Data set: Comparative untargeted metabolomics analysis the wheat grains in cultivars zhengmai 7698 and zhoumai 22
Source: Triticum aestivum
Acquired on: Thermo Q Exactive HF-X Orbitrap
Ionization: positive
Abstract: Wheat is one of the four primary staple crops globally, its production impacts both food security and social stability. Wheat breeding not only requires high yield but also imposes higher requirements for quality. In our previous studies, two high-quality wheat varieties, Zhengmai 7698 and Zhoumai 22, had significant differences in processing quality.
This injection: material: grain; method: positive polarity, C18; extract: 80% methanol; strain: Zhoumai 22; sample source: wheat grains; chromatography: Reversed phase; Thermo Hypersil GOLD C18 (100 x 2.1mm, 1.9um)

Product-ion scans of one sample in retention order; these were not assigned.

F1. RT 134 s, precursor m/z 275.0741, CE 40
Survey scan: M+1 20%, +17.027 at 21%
55.935	109,
70.066	101,
71.930	103,
72.938	146,
84.045	91,
84.082	61,
89.940	59,
90.948	104,
97.029	84,
125.071	62,
128.071	78,
130.050	79,
131.053	73,
144.958	58,
158.974	87,
169.966	58,
170.944	84,
173.962	116,
185.042	74,
200.085	60,
203.993	76,
206.888	78,
209.962	56,
227.970	54,
233.128	69,
239.075	80,
246.948	73,
275.073	999

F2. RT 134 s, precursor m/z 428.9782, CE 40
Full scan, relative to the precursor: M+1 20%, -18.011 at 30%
98.956	320,
116.966	702,
156.998	869,
182.978	802,
197.030	397,
204.998	224,
223.008	594,
248.988	383,
267.000	252,
294.994	467,
300.949	999,
300.990	376,
320.974	223,
338.983	227,
341.010	264,
384.987	869

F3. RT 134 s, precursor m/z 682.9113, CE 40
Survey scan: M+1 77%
65.059	83,
124.889	83,
214.157	375,
214.183	999,
257.855	88,
291.813	95,
300.956	377,
620.299	92

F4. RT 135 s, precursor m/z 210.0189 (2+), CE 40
55.935	68,
68.998	39,
86.060	40,
90.948	43,
105.935	103,
106.027	49,
111.008	93,
115.002	32,
129.018	999,
130.981	41,
131.515	59,
139.003	372,
144.959	44,
147.029	484,
149.961	275,
157.013	479,
162.969	31,
166.047	195,
167.972	113,
175.024	442,
177.511	32,
183.913	51,
193.035	83,
218.890	41

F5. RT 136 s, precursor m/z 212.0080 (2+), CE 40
56.966	133,
89.008	308,
92.992	147,
98.013	189,
101.997	506,
111.002	563,
111.092	366,
120.007	159,
125.000	252,
134.005	618,
135.002	180,
143.012	189,
144.007	410,
147.992	353,
149.060	142,
153.055	195,
156.997	748,
158.996	408,
166.003	159,
166.086	206,
168.000	137,
180.000	999,
181.998	121,
184.977	188,
189.006	281,
202.988	114,
219.126	250,
248.992	165

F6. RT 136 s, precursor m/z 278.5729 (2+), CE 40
55.935	351,
71.930	179,
72.938	435,
84.045	337,
89.940	225,
90.948	467,
102.948	131,
111.961	93,
129.971	199,
130.050	200,
130.979	114,
132.958	232,
147.982	440,
149.023	480,
150.970	113,
165.992	615,
177.993	104,
187.977	187,
189.957	117,
202.964	101,
203.936	113,
205.988	999,
206.990	114,
231.966	245,
245.946	178,
259.963	206,
264.964	152,
300.983	113

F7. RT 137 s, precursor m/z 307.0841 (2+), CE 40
58.996	89,
76.022	965,
76.040	121,
84.045	932,
116.017	287,
130.050	644,
131.045	49,
132.958	46,
142.032	135,
142.051	38,
144.011	173,
162.022	639,
170.027	53,
177.033	108,
179.049	999,
212.008	95,
215.048	48,
217.745	123,
231.043	141,
233.059	337,
235.021	64,
245.059	82,
275.566	44,
288.959	47,
291.064	55,
298.569	43,
300.970	46,
355.073	96

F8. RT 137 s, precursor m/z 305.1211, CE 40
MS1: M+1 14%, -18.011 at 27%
51.940	80,
55.935	56,
72.937	112,
90.947	80,
96.938	43,
126.091	50,
127.039	136,
130.978	89,
131.950	52,
132.958	53,
149.960	57,
150.968	44,
158.973	51,
160.133	103,
197.961	64,
208.882	44,
215.971	82,
218.869	162,
219.867	41,
227.968	40,
233.982	133,
241.950	124,
243.967	41,
245.944	41,
259.961	87,
287.957	341,
300.949	51,
305.118	999

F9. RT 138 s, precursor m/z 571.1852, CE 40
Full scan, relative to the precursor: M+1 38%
215.955	624,
300.954	167,
300.992	71,
307.098	119,
571.185	999

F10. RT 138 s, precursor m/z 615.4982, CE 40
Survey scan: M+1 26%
72.951	62,
214.207	96,
214.231	999,
300.968	291,
592.839	70,
615.493	522

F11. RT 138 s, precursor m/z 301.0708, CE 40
55.935	48,
72.938	46,
84.045	45,
130.982	63,
155.976	60,
196.994	60,
215.967	52,
216.001	38,
216.039	185,
258.053	98,
286.047	67,
288.053	53,
301.068	999

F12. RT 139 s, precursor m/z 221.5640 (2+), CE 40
55.935	64,
58.066	999,
59.069	33,
72.938	61,
74.061	48,
90.948	78,
104.107	179,
105.935	40,
111.080	33,
130.065	97,
132.045	56,
146.060	31,
148.076	62,
148.974	31,
149.961	33,
157.077	39,
158.060	143,
160.076	51,
174.991	50,
175.087	267,
175.977	47,
193.002	35,
216.858	75

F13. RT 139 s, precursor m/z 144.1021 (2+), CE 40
51.721	138,
54.065	116,
55.935	161,
62.366	129,
70.958	156,
84.960	511,
90.948	149,
104.067	155,
112.688	129,
130.980	203,
211.457	149,
217.767	999,
277.495	160

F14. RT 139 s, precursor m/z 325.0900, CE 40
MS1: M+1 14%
84.045	44,
85.029	53,
97.029	41,
220.868	77,
223.075	44,
258.862	41,
300.977	53,
310.901	66,
325.089	999

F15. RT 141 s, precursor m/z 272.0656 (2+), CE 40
55.935	216,
57.071	205,
62.380	198,
69.034	200,
73.029	191,
97.028	189,
98.976	297,
131.018	207,
140.002	221,
158.013	383,
158.997	240,
170.997	257,
176.023	769,
182.034	623,
188.896	222,
191.039	951,
200.045	404,
202.912	233,
203.884	366,
216.483	999,
216.891	447,
219.018	171,
230.906	176,
243.990	479,
258.902	243,
272.065	945,
300.949	238,
300.984	166

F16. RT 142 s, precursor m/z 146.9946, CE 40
68.998	318,
90.948	453,
103.940	391,
119.050	999

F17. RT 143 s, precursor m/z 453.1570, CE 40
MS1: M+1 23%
191.139	32,
291.107	45,
300.976	50,
446.174	32,
453.158	999

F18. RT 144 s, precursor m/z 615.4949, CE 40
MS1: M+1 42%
81.060	107,
218.758	739,
520.607	123,
615.495	999

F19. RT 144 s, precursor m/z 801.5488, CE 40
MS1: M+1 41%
115.883	142,
125.114	185,
170.212	162,
172.032	172,
193.958	166,
300.968	999,
311.098	174,
571.456	172,
611.474	178,
710.567	365,
801.540	573

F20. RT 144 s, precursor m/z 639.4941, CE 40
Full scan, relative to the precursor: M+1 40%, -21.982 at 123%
83.029	139,
96.968	135,
98.975	126,
194.224	129,
300.946	285,
301.001	169,
580.099	161,
639.495	999

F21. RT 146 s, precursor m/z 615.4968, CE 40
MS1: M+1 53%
61.907	99,
63.972	101,
142.816	117,
170.008	108,
225.766	106,
300.948	188,
435.734	115,
615.493	999

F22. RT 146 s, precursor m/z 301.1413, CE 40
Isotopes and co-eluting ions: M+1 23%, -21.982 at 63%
55.935	78,
64.059	54,
72.938	54,
84.081	50,
84.960	55,
153.019	73,
168.926	57,
173.786	50,
204.976	73,
242.124	52,
258.052	103,
273.027	56,
283.928	54,
286.047	122,
301.141	999

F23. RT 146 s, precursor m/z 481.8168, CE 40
131.927	200,
140.068	404,
217.077	515,
217.103	999,
233.861	191,
280.814	217,
297.957	167,
300.969	337,
303.154	196,
481.818	667

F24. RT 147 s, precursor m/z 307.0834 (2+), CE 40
76.022	200,
76.040	199,
84.045	999,
85.040	42,
85.048	41,
116.017	59,
130.050	823,
131.044	109,
140.017	55,
142.032	39,
162.022	143,
177.033	195,
179.048	196,
185.038	69,
211.021	43,
217.189	105,
231.043	261,
233.060	41,
235.020	123,
242.563	43,
243.042	75,
257.077	53,
275.568	149,
298.570	104,
307.080	65,
355.073	228,
356.076	39,
409.084	46

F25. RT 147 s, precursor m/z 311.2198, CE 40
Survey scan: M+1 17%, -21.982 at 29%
55.935	61,
81.070	43,
115.133	39,
121.064	68,
181.887	48,
183.913	88,
203.940	59,
216.844	168,
216.871	170,
220.867	73,
300.944	73,
300.977	67,
311.219	999

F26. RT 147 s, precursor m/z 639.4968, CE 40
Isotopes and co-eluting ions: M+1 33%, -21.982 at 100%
153.921	89,
216.081	999,
287.699	115,
300.977	197,
363.676	101,
383.974	95,
639.494	605

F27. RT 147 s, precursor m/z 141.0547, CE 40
62.422	798,
63.622	458,
70.632	388,
78.209	467,
79.440	468,
114.289	544,
116.966	999,
130.525	542,
130.982	754

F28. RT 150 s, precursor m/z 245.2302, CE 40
55.935	97,
59.032	42,
70.029	33,
91.058	35,
113.035	999,
116.070	36,
133.049	39,
183.912	166,
201.923	72,
203.939	35,
213.923	74,
217.954	37,
227.938	106,
231.968	42,
245.228	85

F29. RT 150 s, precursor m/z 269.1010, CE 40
136.062	999,
137.066	787

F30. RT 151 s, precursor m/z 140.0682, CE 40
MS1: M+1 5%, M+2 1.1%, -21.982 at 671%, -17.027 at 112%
71.881	536,
89.052	526,
97.891	530,
116.967	654,
125.024	999,
130.981	706

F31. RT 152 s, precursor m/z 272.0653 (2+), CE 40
55.935	227,
62.380	204,
73.029	311,
85.029	225,
98.975	327,
158.012	576,
170.997	223,
176.023	981,
182.033	659,
183.913	338,
191.039	937,
194.034	298,
200.045	419,
202.912	349,
203.883	413,
213.923	307,
213.980	323,
216.482	780,
216.507	271,
216.891	407,
219.019	216,
230.907	232,
243.990	466,
258.902	269,
259.872	274,
261.028	205,
272.065	999,
300.976	245

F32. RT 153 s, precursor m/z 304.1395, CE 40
55.935	165,
72.937	144,
90.948	110,
98.976	100,
112.073	86,
127.039	198,
215.977	345,
216.013	150,
218.869	401,
234.990	111,
300.979	142,
304.139	999

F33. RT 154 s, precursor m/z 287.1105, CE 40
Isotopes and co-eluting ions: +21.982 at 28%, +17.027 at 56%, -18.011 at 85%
55.935	203,
63.983	70,
70.066	130,
72.082	76,
72.938	166,
73.020	64,
81.034	144,
90.948	106,
99.948	75,
127.979	78,
131.974	93,
155.975	143,
173.985	73,
218.983	78,
241.974	70,
259.986	147,
261.889	79,
262.245	67,
287.109	999

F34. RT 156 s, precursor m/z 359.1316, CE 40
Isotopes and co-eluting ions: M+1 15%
55.935	53,
65.032	54,
136.062	50,
145.049	85,
258.865	102,
276.277	60,
300.946	71,
300.979	96,
344.865	78,
359.131	999

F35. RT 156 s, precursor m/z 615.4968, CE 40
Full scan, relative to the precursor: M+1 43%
104.040	119,
124.885	118,
218.083	113,
300.957	629,
526.365	129,
615.493	999

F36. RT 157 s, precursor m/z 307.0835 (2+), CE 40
76.022	121,
76.040	194,
84.045	999,
85.040	37,
116.017	43,
130.050	881,
131.045	99,
140.016	53,
162.022	124,
177.033	242,
179.049	177,
185.038	73,
199.072	51,
206.889	41,
209.005	38,
211.021	36,
217.141	70,
231.044	270,
233.060	43,
235.021	115,
243.043	92,
257.078	71,
274.878	46,
275.568	110,
298.570	89,
307.084	65,
355.074	245,
409.083	50

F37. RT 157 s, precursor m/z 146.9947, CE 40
90.948	355,
91.055	340,
95.994	205,
103.939	316,
119.050	999

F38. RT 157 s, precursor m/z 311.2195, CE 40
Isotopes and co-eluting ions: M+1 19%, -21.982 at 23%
51.938	36,
51.941	45,
55.935	68,
60.046	36,
72.938	42,
79.875	37,
162.022	43,
180.889	47,
183.913	139,
192.874	49,
201.923	47,
203.939	70,
208.884	92,
210.884	61,
216.250	394,
218.868	58,
220.869	131,
221.928	76,
226.895	78,
260.862	54,
278.877	108,
297.887	44,
297.945	79,
300.955	83,
311.219	999

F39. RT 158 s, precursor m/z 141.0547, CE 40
56.057	384,
80.946	717,
116.966	709,
130.982	999

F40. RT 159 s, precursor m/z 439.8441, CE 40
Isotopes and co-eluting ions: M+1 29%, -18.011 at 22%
55.050	85,
85.085	98,
174.047	91,
208.884	150,
216.073	999,
226.894	136,
236.876	105,
300.950	179,
300.983	134,
411.811	166,
439.844	556

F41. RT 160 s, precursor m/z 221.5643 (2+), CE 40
55.935	55,
58.066	999,
71.930	41,
72.938	63,
74.061	37,
90.948	74,
92.948	34,
104.107	183,
105.935	47,
111.081	32,
130.065	101,
132.045	75,
148.076	59,
148.974	39,
157.077	63,
158.060	191,
160.076	62,
161.961	35,
174.992	59,
175.087	328,
175.977	62,
193.002	46,
216.976	59

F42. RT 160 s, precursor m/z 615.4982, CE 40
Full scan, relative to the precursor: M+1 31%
214.777	135,
214.798	999,
300.955	250,
476.776	81,
557.062	79,
615.497	694

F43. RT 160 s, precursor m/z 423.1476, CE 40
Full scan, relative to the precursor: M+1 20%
208.884	61,
280.810	47,
300.956	96,
342.329	58,
423.147	999

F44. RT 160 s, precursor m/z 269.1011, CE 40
110.071	37,
136.062	999,
137.066	804

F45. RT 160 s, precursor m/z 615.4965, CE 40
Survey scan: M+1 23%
85.073	130,
300.951	278,
301.193	113,
323.196	116,
615.497	999

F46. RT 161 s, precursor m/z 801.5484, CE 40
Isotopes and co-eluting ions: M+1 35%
201.063	293,
300.917	461,
300.942	506,
300.983	999,
678.069	339,
721.977	380,
801.547	932

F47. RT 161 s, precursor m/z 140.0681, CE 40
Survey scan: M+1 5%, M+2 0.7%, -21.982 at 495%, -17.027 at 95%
51.889	427,
57.434	431,
62.373	487,
71.735	460,
125.023	999

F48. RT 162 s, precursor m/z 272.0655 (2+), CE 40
55.935	126,
85.029	186,
127.039	130,
140.002	154,
158.012	494,
170.996	193,
176.023	999,
182.034	344,
191.039	617,
194.034	226,
200.023	195,
200.044	185,
202.912	201,
203.883	250,
213.923	191,
213.980	219,
216.492	605,
216.892	219,
218.034	228,
225.980	189,
230.906	145,
243.990	518,
244.014	139,
258.902	185,
259.872	151,
262.024	146,
272.065	555,
300.965	173

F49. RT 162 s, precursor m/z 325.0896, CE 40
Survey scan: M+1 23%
55.935	53,
92.045	56,
97.029	48,
123.044	55,
127.039	55,
132.118	46,
251.106	51,
295.093	49,
300.969	76,
310.903	56,
325.090	999

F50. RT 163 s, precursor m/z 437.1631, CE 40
131.827	132,
218.137	999,
230.146	156,
300.964	248,
437.158	700

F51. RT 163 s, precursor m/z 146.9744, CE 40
90.947	139,
91.055	181,
119.049	999
